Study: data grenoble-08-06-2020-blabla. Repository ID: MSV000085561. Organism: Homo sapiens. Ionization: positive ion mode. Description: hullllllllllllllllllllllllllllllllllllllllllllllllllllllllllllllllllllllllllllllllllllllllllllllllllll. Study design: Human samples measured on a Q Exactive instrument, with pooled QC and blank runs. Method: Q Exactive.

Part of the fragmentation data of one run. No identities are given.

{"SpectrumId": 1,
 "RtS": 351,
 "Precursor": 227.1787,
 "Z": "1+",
 "mz_values": [55.936, 69.072, 72.046, 86.098, 98.098, 100.114, 114.093, 121.067, 146.964, 154.161, 163.943, 167.073, 171.029, 181.953, 182.156, 186.958, 199.183, 204.065, 227.179],
 "intensity_values": [3, 7, 4, 100, 3, 3, 12, 6, 3, 23, 4, 11, 2, 5, 15, 3, 19, 3, 70]}

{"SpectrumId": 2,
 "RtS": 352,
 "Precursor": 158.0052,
 "mz_values": [78.999, 97.009, 106.994, 112.077, 112.114, 120.025, 125.004, 130.010, 148.020],
 "intensity_values": [10, 38, 25, 2, 5, 4, 100, 4, 12]}

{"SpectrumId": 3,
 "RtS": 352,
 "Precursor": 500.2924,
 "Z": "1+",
 "mz_values": [81.072, 93.072, 95.087, 97.067, 105.072, 107.087, 131.087, 133.103, 141.020, 143.087, 145.103, 147.119, 157.103, 159.119, 161.135, 171.119, 175.151, 185.135, 197.135, 211.151, 213.167, 253.198, 271.209, 289.220, 307.232, 447.243, 465.254, 500.292],
 "intensity_values": [5, 5, 6, 13, 4, 6, 7, 6, 16, 6, 10, 5, 4, 8, 5, 13, 5, 6, 8, 7, 12, 47, 55, 14, 5, 10, 19, 100]}

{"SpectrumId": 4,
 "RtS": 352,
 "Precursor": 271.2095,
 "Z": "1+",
 "mz_values": [55.056, 81.072, 83.087, 91.056, 93.072, 95.087, 97.066, 105.072, 107.088, 109.103, 119.087, 121.103, 130.052, 131.087, 133.103, 143.088, 145.103, 147.119, 157.103, 159.119, 161.134, 171.119, 185.135, 197.135, 211.152, 213.166, 253.198, 271.209],
 "intensity_values": [6, 10, 4, 4, 5, 12, 5, 6, 7, 6, 5, 7, 4, 6, 5, 5, 10, 7, 8, 15, 5, 6, 4, 5, 7, 6, 35, 100]}

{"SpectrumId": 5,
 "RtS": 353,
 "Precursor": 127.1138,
 "mz_values": [53.040, 55.019, 55.056, 57.035, 67.056, 71.051, 81.035, 81.046, 81.071, 82.067, 84.082, 85.030, 85.067, 99.046, 100.078, 109.049, 109.103, 127.114],
 "intensity_values": [4, 14, 3, 100, 2, 15, 4, 7, 6, 5, 3, 2, 2, 7, 3, 5, 4, 15]}

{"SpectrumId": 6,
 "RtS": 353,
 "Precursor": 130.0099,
 "mz_values": [56.051, 60.988, 70.067, 78.999, 84.046, 84.083, 85.008, 85.067, 97.009, 112.077, 120.025, 130.010],
 "intensity_values": [3, 3, 2, 10, 44, 76, 3, 2, 100, 2, 32, 2]}

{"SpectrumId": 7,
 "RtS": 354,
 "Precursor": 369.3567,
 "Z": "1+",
 "mz_values": [55.056, 57.072, 67.056, 69.072, 71.087, 81.072, 83.087, 91.056, 93.072, 95.087, 97.103, 105.072, 107.088, 109.103, 119.087, 121.103, 123.119, 133.103, 135.119, 147.119, 149.134, 159.119, 161.135, 175.150, 215.182, 243.214, 259.246, 369.356],
 "intensity_values": [5, 5, 10, 9, 5, 21, 9, 4, 11, 22, 5, 10, 9, 20, 10, 6, 5, 8, 13, 23, 6, 3, 18, 7, 4, 4, 3, 100]}

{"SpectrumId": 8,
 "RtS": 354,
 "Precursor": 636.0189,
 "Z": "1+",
 "mz_values": [58.067, 72.082, 131.051, 358.846, 636.018],
 "intensity_values": [15, 49, 2, 2, 100]}

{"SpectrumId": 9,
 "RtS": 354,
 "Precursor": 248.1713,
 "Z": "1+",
 "mz_values": [55.056, 57.035, 57.071, 61.012, 67.056, 69.072, 71.051, 73.030, 79.056, 81.071, 83.087, 87.082, 93.072, 95.087, 96.953, 97.067, 107.087, 109.103, 111.082, 111.119, 135.119, 143.090, 153.130, 171.141, 224.930, 225.047, 231.144, 248.172],
 "intensity_values": [6, 3, 5, 23, 4, 31, 2, 3, 2, 7, 6, 2, 8, 10, 3, 12, 12, 6, 4, 7, 40, 3, 45, 14, 7, 2, 100, 9]}

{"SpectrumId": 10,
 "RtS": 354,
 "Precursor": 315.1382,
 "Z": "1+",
 "mz_values": [85.030, 86.033, 106.067, 134.062, 152.073, 172.078, 182.099, 184.102, 186.094, 199.089, 199.126, 210.094, 211.088, 212.097, 225.106, 226.113, 227.121, 240.092, 241.137, 251.121, 253.137, 255.116, 259.148, 269.132, 283.112, 287.143, 297.127, 315.138],
 "intensity_values": [9, 3, 4, 7, 6, 3, 6, 6, 3, 2, 16, 5, 4, 12, 3, 3, 100, 4, 5, 3, 8, 58, 3, 34, 3, 64, 51, 72]}

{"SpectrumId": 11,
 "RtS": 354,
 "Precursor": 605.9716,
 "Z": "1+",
 "mz_values": [57.035, 58.067, 72.083, 81.072, 85.030, 121.030, 145.030, 207.083, 234.070, 235.079, 246.928, 333.022, 334.150, 360.979, 361.983, 364.971, 372.826, 458.974, 488.820, 488.891, 544.918, 587.959, 605.971],
 "intensity_values": [36, 1, 9, 1, 3, 1, 1, 3, 3, 6, 6, 1, 1, 1, 1, 3, 3, 1, 1, 18, 39, 6, 100]}

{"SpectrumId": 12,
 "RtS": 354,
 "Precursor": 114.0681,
 "mz_values": [58.067, 68.051, 69.035, 69.071, 70.067, 72.046, 72.082, 72.939, 73.049, 79.056, 81.998, 83.087, 86.062, 86.073, 86.098, 90.949, 91.003, 91.059, 91.958, 96.046, 96.083, 100.008, 104.084, 114.068],
 "intensity_values": [1, 14, 1, 1, 1, 3, 1, 4, 1, 1, 1, 1, 2, 10, 2, 2, 4, 5, 1, 1, 1, 1, 3, 100]}

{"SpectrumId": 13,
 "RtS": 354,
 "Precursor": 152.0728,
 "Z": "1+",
 "mz_values": [88.006, 92.051, 97.011, 110.062, 111.022, 111.046, 115.966, 133.977, 134.062, 152.073],
 "intensity_values": [12, 2, 11, 88, 8, 3, 2, 2, 3, 100]}

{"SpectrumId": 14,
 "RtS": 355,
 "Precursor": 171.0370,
 "mz_values": [55.056, 69.071, 72.046, 72.939, 78.999, 83.087, 84.046, 88.954, 89.073, 89.942, 97.009, 102.015, 107.087, 107.952, 113.966, 120.026, 125.963, 128.952, 130.010, 130.052, 130.067, 130.968, 131.976, 146.963, 147.965, 148.021, 148.979, 171.037],
 "intensity_values": [11, 4, 52, 5, 20, 16, 7, 5, 60, 4, 88, 5, 4, 6, 3, 45, 7, 4, 39, 5, 6, 9, 3, 3, 5, 100, 33, 7]}

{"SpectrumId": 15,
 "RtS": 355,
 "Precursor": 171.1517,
 "mz_values": [55.056, 60.988, 69.072, 71.931, 72.046, 78.999, 83.087, 84.046, 89.073, 89.942, 97.009, 102.015, 106.994, 107.952, 120.025, 125.005, 125.963, 130.010, 130.052, 130.067, 130.968, 143.041, 146.964, 147.965, 148.021, 148.979, 153.094, 171.152],
 "intensity_values": [8, 2, 3, 2, 52, 14, 13, 5, 60, 7, 80, 3, 2, 7, 48, 2, 6, 36, 3, 12, 10, 3, 3, 2, 100, 31, 2, 89]}

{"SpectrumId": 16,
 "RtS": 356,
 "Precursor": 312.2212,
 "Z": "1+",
 "mz_values": [60.082, 67.056, 81.072, 85.030, 109.103, 130.067, 133.103, 144.104, 312.221],
 "intensity_values": [11, 4, 5, 100, 7, 10, 2, 4, 72]}

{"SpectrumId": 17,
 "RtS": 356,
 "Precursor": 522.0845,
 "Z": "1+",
 "mz_values": [58.067, 72.083, 92.027, 107.014, 187.078, 246.928, 272.945, 522.084],
 "intensity_values": [3, 57, 2, 2, 2, 61, 2, 100]}

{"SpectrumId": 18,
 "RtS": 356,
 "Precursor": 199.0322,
 "mz_values": [55.936, 74.098, 78.999, 97.009, 100.077, 106.994, 120.026, 125.004, 128.953, 130.010, 146.963, 148.021, 153.958, 158.005, 158.964, 176.016],
 "intensity_values": [3, 24, 9, 23, 7, 37, 2, 100, 5, 4, 5, 8, 2, 39, 3, 35]}

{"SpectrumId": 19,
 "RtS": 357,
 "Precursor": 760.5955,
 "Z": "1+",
 "mz_values": [60.082, 71.075, 86.098, 98.986, 104.109, 125.002, 184.076, 185.079, 760.592],
 "intensity_values": [8, 4, 38, 3, 3, 24, 100, 3, 57]}

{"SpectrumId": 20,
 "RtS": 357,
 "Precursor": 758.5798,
 "mz_values": [60.082, 71.075, 86.098, 98.986, 104.109, 125.002, 184.076, 758.579],
 "intensity_values": [8, 4, 40, 3, 2, 23, 100, 58]}

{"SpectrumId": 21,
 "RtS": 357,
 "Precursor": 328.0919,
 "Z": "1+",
 "mz_values": [57.072, 70.102, 72.083, 74.965, 90.093, 99.063, 101.083, 130.067, 132.082, 152.073, 210.072, 218.042, 220.058, 236.052, 238.069, 243.074, 264.048, 282.035, 282.059, 283.266, 287.064, 305.075, 328.090],
 "intensity_values": [5, 3, 28, 3, 6, 2, 3, 89, 8, 12, 3, 26, 38, 18, 19, 3, 41, 3, 88, 9, 61, 100, 5]}

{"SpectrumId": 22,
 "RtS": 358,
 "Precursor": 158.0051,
 "mz_values": [55.936, 78.999, 97.009, 106.994, 112.078, 112.114, 120.025, 125.004, 130.010, 130.067, 148.021, 158.005],
 "intensity_values": [2, 11, 40, 25, 3, 5, 4, 100, 4, 2, 11, 2]}

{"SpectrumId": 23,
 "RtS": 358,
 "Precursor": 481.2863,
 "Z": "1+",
 "mz_values": [83.087, 95.087, 96.953, 107.087, 119.087, 133.103, 145.103, 157.103, 159.119, 169.103, 171.119, 173.135, 183.119, 187.150, 227.147, 315.237, 369.210, 375.256, 385.241, 387.220, 403.251, 405.232, 409.244, 427.256, 445.264, 446.296, 463.274, 481.285],
 "intensity_values": [7, 13, 18, 8, 8, 7, 10, 11, 9, 7, 9, 8, 8, 12, 8, 14, 8, 23, 9, 16, 8, 10, 7, 7, 29, 14, 13, 100]}

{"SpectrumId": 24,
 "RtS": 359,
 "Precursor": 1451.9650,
 "mz_values": [56.051, 70.067, 72.082, 83.062, 84.046, 84.082, 86.098, 91.056, 93.047, 95.062, 96.948, 101.073, 103.056, 110.073, 110.098, 112.089, 115.089, 120.083, 129.104, 136.077, 176.811, 183.114, 231.128, 678.296, 1327.388, 1372.323, 1435.483, 1449.057],
 "intensity_values": [23, 93, 23, 14, 40, 100, 39, 10, 7, 6, 15, 9, 10, 48, 6, 7, 6, 42, 41, 17, 6, 7, 6, 6, 8, 12, 7, 45]}

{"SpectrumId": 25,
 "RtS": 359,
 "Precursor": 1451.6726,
 "mz_values": [55.056, 56.051, 61.012, 70.067, 72.083, 83.062, 84.046, 84.083, 86.098, 91.056, 93.046, 103.056, 110.073, 112.089, 115.088, 120.083, 129.104, 136.078, 1363.565, 1407.166, 1433.695, 1442.620, 1442.928, 1444.856, 1447.435, 1447.821, 1448.527, 1448.880],
 "intensity_values": [6, 21, 6, 89, 20, 11, 35, 100, 42, 9, 6, 9, 38, 8, 8, 48, 38, 18, 6, 10, 6, 9, 9, 6, 8, 13, 18, 17]}

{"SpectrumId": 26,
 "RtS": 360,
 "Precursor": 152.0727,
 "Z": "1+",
 "mz_values": [88.006, 92.051, 97.011, 110.062, 111.022, 111.046, 115.966, 134.062, 152.073],
 "intensity_values": [11, 2, 10, 85, 7, 3, 2, 3, 100]}

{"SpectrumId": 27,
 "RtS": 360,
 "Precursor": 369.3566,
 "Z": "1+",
 "mz_values": [55.056, 57.071, 67.056, 69.072, 71.087, 79.056, 81.072, 83.087, 91.056, 93.072, 95.087, 97.103, 105.072, 107.088, 109.103, 111.119, 119.087, 121.103, 123.119, 133.103, 135.119, 147.119, 149.134, 161.135, 175.151, 215.182, 243.214, 369.356],
 "intensity_values": [6, 5, 10, 7, 3, 4, 18, 9, 3, 7, 20, 7, 7, 9, 16, 3, 8, 7, 7, 7, 13, 26, 8, 17, 7, 4, 4, 100]}

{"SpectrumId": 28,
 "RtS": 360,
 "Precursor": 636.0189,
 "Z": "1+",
 "mz_values": [58.067, 72.083, 131.051, 201.094, 358.847, 618.008, 636.018],
 "intensity_values": [20, 67, 2, 1, 2, 6, 100]}

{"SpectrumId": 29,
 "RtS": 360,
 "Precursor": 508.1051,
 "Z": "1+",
 "mz_values": [58.067, 72.083, 131.051, 171.082, 175.041, 221.063, 222.070, 246.928, 249.058, 250.066, 263.074, 376.972, 419.019, 437.031, 508.105],
 "intensity_values": [5, 52, 1, 1, 1, 1, 5, 27, 3, 37, 1, 3, 7, 1, 100]}

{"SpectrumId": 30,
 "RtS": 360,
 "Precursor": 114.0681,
 "mz_values": [55.056, 57.072, 58.067, 68.051, 69.035, 69.072, 70.067, 72.046, 72.082, 72.939, 79.056, 81.998, 83.087, 86.062, 86.073, 90.950, 91.003, 91.059, 96.046, 96.082, 96.951, 97.067, 100.008, 104.084, 114.068],
 "intensity_values": [1, 1, 1, 12, 1, 2, 2, 2, 2, 4, 1, 1, 1, 2, 10, 2, 4, 1, 1, 1, 1, 1, 1, 2, 100]}

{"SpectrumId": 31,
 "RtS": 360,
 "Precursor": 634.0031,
 "mz_values": [58.067, 72.082, 131.051, 634.003],
 "intensity_values": [16, 60, 6, 100]}

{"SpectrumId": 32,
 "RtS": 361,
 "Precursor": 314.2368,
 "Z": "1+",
 "mz_values": [60.082, 69.072, 73.030, 85.030, 144.104, 153.130, 157.052, 255.162, 314.237],
 "intensity_values": [6, 3, 4, 100, 2, 5, 5, 11, 73]}

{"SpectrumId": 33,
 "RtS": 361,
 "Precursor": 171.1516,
 "mz_values": [55.056, 69.072, 71.931, 72.046, 78.999, 83.087, 84.046, 88.954, 89.073, 89.942, 95.087, 96.951, 97.009, 102.015, 107.087, 107.952, 120.025, 125.005, 125.963, 130.010, 130.052, 130.968, 135.119, 143.042, 148.020, 148.979, 153.130, 171.151],
 "intensity_values": [10, 4, 2, 57, 8, 16, 2, 2, 68, 3, 2, 2, 43, 2, 2, 3, 23, 1, 4, 21, 2, 5, 2, 2, 52, 18, 2, 100]}

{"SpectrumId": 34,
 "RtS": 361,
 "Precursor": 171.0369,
 "mz_values": [55.056, 69.072, 72.046, 78.999, 83.087, 84.046, 89.073, 89.942, 96.951, 97.009, 102.015, 107.087, 120.025, 125.963, 130.010, 130.052, 130.968, 143.042, 148.020, 148.979, 171.037],
 "intensity_values": [18, 5, 85, 12, 26, 3, 100, 3, 3, 58, 2, 2, 31, 3, 26, 2, 3, 3, 70, 10, 5]}

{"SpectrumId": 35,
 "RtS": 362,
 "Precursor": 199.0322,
 "mz_values": [55.936, 74.098, 78.999, 97.009, 100.077, 106.994, 120.025, 125.004, 128.953, 130.010, 135.947, 146.963, 148.020, 153.959, 158.005, 158.963, 176.016, 176.975, 199.031],
 "intensity_values": [5, 18, 8, 23, 5, 37, 3, 100, 5, 4, 2, 7, 10, 2, 40, 3, 40, 2, 3]}

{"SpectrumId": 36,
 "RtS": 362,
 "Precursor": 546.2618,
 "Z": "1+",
 "mz_values": [81.071, 95.087, 123.119, 151.077, 153.057, 154.065, 169.088, 182.060, 197.083, 237.115, 335.189, 353.200, 546.261],
 "intensity_values": [2, 2, 2, 8, 5, 9, 6, 6, 100, 3, 38, 20, 6]}

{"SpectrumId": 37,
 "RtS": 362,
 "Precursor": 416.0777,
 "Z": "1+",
 "mz_values": [78.036, 80.051, 92.051, 96.046, 108.046, 110.062, 123.033, 124.041, 125.049, 126.057, 135.057, 140.072, 168.068, 185.055, 232.030, 416.077],
 "intensity_values": [21, 3, 2, 8, 6, 2, 3, 7, 9, 3, 4, 2, 83, 73, 26, 100]}

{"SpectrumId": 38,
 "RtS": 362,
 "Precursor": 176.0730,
 "mz_values": [78.999, 97.009, 106.994, 125.004, 130.067, 148.020, 158.005, 166.031, 176.073],
 "intensity_values": [2, 6, 5, 20, 100, 3, 4, 5, 11]}

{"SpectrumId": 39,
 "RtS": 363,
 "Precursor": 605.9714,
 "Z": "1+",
 "mz_values": [85.030, 131.051, 171.083, 173.098, 193.068, 217.925, 221.063, 232.913, 249.058, 260.908, 291.101, 372.827, 374.956, 375.964, 388.971, 415.869, 544.918, 562.928, 587.960, 605.971],
 "intensity_values": [3, 18, 4, 7, 5, 13, 44, 4, 91, 3, 2, 89, 7, 27, 2, 6, 14, 43, 5, 100]}

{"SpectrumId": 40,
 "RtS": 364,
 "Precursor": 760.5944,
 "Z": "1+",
 "mz_values": [60.082, 71.075, 86.098, 98.986, 104.109, 125.002, 184.076, 185.080, 760.592],
 "intensity_values": [10, 4, 38, 3, 2, 24, 100, 2, 63]}

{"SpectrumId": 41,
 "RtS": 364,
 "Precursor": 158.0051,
 "mz_values": [55.936, 78.999, 97.009, 106.994, 112.077, 112.114, 120.025, 125.004, 130.010, 148.020],
 "intensity_values": [2, 11, 43, 27, 3, 4, 4, 100, 4, 10]}

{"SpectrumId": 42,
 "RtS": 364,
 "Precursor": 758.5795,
 "mz_values": [60.082, 71.075, 86.098, 98.986, 104.109, 125.002, 184.076, 758.578],
 "intensity_values": [8, 3, 40, 3, 2, 25, 100, 62]}

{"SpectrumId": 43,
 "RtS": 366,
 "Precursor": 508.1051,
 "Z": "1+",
 "mz_values": [58.067, 72.083, 171.083, 175.041, 221.063, 222.070, 246.928, 249.058, 250.066, 263.074, 376.971, 419.019, 437.030, 508.105],
 "intensity_values": [4, 44, 2, 1, 1, 4, 20, 5, 31, 2, 2, 10, 4, 100]}

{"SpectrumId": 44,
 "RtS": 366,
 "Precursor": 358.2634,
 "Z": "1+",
 "mz_values": [55.056, 60.082, 67.056, 69.072, 79.056, 81.072, 83.087, 85.030, 95.087, 96.948, 96.954, 103.040, 137.134, 144.104, 145.052, 155.145, 299.189, 358.263],
 "intensity_values": [2, 10, 8, 4, 1, 27, 1, 43, 34, 1, 1, 1, 19, 3, 2, 9, 1, 100]}

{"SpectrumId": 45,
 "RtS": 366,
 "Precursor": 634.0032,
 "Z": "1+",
 "mz_values": [57.035, 58.067, 72.082, 634.003],
 "intensity_values": [3, 16, 57, 100]}

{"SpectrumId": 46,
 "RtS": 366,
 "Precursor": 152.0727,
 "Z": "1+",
 "mz_values": [65.040, 88.006, 92.051, 97.011, 110.062, 111.022, 111.046, 115.966, 134.062, 152.073],
 "intensity_values": [2, 16, 2, 12, 90, 8, 3, 2, 3, 100]}

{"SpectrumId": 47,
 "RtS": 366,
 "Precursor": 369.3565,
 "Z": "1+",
 "mz_values": [55.056, 57.071, 67.056, 69.072, 71.087, 81.072, 83.087, 91.056, 93.072, 95.087, 97.103, 105.072, 107.087, 109.103, 111.119, 119.087, 121.103, 123.119, 133.103, 135.119, 147.119, 149.135, 161.135, 163.150, 175.151, 203.182, 215.182, 369.356],
 "intensity_values": [5, 6, 9, 8, 3, 20, 8, 4, 9, 21, 4, 9, 9, 18, 3, 8, 7, 8, 9, 14, 25, 7, 18, 3, 7, 3, 4, 100]}

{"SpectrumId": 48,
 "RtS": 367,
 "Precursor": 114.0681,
 "mz_values": [68.051, 69.072, 70.067, 72.046, 72.082, 72.939, 83.087, 86.062, 86.073, 86.098, 90.949, 91.003, 94.059, 96.047, 96.083, 97.030, 100.008, 104.084, 114.068],
 "intensity_values": [14, 2, 3, 2, 1, 4, 2, 3, 12, 1, 2, 4, 1, 1, 1, 1, 1, 2, 100]}

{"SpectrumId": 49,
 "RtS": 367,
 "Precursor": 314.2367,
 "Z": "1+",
 "mz_values": [60.082, 69.072, 85.030, 144.104, 255.162, 314.237],
 "intensity_values": [10, 3, 100, 2, 6, 69]}

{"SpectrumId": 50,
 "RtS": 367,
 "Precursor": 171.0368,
 "mz_values": [55.056, 60.988, 69.071, 72.046, 78.999, 83.087, 84.046, 89.073, 89.942, 96.952, 97.009, 102.015, 106.993, 107.087, 107.952, 111.082, 120.025, 125.098, 125.963, 128.953, 129.954, 130.010, 130.052, 130.969, 143.041, 148.020, 148.979, 171.037],
 "intensity_values": [12, 2, 4, 49, 13, 15, 3, 63, 2, 2, 84, 4, 2, 2, 4, 2, 41, 2, 5, 3, 2, 38, 3, 4, 3, 100, 17, 9]}

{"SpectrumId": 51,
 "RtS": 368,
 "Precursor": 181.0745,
 "mz_values": [55.019, 69.046, 69.072, 70.943, 79.056, 93.072, 95.087, 96.057, 110.073, 111.970, 116.974, 121.067, 121.086, 121.103, 122.093, 122.099, 124.052, 129.981, 135.069, 135.082, 137.084, 138.068, 139.990, 140.953, 142.063, 157.976, 163.077, 181.075],
 "intensity_values": [1, 2, 1, 1, 1, 1, 1, 1, 1, 3, 6, 1, 3, 1, 1, 1, 26, 1, 1, 6, 3, 2, 2, 1, 9, 1, 1, 100]}
